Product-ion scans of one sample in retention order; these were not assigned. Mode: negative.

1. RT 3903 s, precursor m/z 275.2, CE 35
257.2 100

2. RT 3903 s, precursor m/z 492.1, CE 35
456.3 100
454.3 36
445.5 21
455.3 15
448.2 7
473.7 5
446.4 4
345.2 4
388.2 3
200.9 3
449.6 3
451.8 3
443.4 2
310.6 2
432.1 2
405.8 2

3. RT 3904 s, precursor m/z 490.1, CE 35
454.2 100
443.6 28
471.7 8
427.6 8
460.9 5
452.1 5
473.1 4
444.6 4
433.5 4
344.1 3
429.5 3
428.4 3
472.5 2
201.0 2
397.5 2
374.6 2
442.3 2
394.9 2

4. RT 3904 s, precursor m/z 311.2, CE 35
183.0 100
293.1 83
267.2 25
184.0 23
249.2 10
247.3 9
240.2 8
311.2 7
269.4 6
199.1 6
282.9 6
294.0 5
212.1 5
284.2 4
241.1 4
170.0 4
221.1 4
180.9 4
164.8 4
213.3 3
205.1 3
281.9 3
281.1 3
197.2 3
235.1 3
161.1 3
169.1 2
263.3 2

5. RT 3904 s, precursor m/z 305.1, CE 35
225.2 100
286.3 82
287.3 70
269.0 34
259.1 33
209.1 30
261.0 28
112.9 13
196.9 13
215.1 12
243.2 12
277.0 11
178.0 10
233.1 10
164.7 9
241.1 7
142.7 7
182.9 6
169.1 5
207.2 5
145.1 5
114.9 5
139.0 4
111.2 4
213.0 4
154.9 4
177.1 4
123.1 4

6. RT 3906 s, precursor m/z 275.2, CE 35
257.2 100
259.2 3

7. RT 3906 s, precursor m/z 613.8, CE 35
595.0 100
499.1 76
567.2 50
569.8 50
575.3 43
346.0 29
596.1 28
578.1 27
246.0 25
568.0 24
299.2 20
552.5 19
459.3 18
529.3 18
523.1 17
514.4 16
477.1 15
380.2 14
468.4 13
585.7 13
484.8 13
454.4 10
300.3 9
253.4 8
235.0 8
281.2 7
475.2 6
465.2 5

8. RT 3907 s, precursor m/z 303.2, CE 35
285.3 100
268.0 4
241.2 4
213.7 3
259.1 2
199.3 2

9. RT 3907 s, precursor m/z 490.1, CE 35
456.3 100
454.3 60
445.4 18
446.5 15
473.8 9
455.1 7
361.4 5
448.1 5
430.7 4
250.1 3
475.0 3
415.3 3
429.9 3
463.9 2
137.0 2
459.7 2

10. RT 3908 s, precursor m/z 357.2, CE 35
339.3 100
341.3 14
313.2 13
321.2 11
310.9 11
257.3 8
285.2 7
323.3 6
273.1 3
269.3 3
271.2 3
239.0 3
322.1 3
217.0 3
255.6 3
255.0 2
259.3 2
286.0 2
215.1 2
337.9 2
261.1 2
301.4 2
245.2 2

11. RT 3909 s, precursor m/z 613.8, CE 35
567.7 100
341.4 82
501.6 75
555.4 65
569.4 64
566.9 61
586.7 54
281.2 49
595.2 45
364.0 45
534.3 41
517.1 36
270.0 30
526.8 28
485.8 27
525.4 26
523.9 23
556.3 22
251.1 22
614.0 21
359.5 20
557.9 20
479.1 17
267.0 17
533.1 15
553.1 13
317.0 11

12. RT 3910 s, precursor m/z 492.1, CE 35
456.4 100
454.1 46
455.5 23
445.5 17
473.9 16
457.3 9
476.9 7
446.3 6
448.3 5
431.3 4
468.6 4
406.7 3
391.1 3
230.9 3
411.3 2
235.8 2

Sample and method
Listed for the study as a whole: food metagenome, blank sample
Acquired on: LTQ-FT (Thermo Fisher Scientific)
Sample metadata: food: Lactic acid bacteria beverages; organism: food metagenome
Project: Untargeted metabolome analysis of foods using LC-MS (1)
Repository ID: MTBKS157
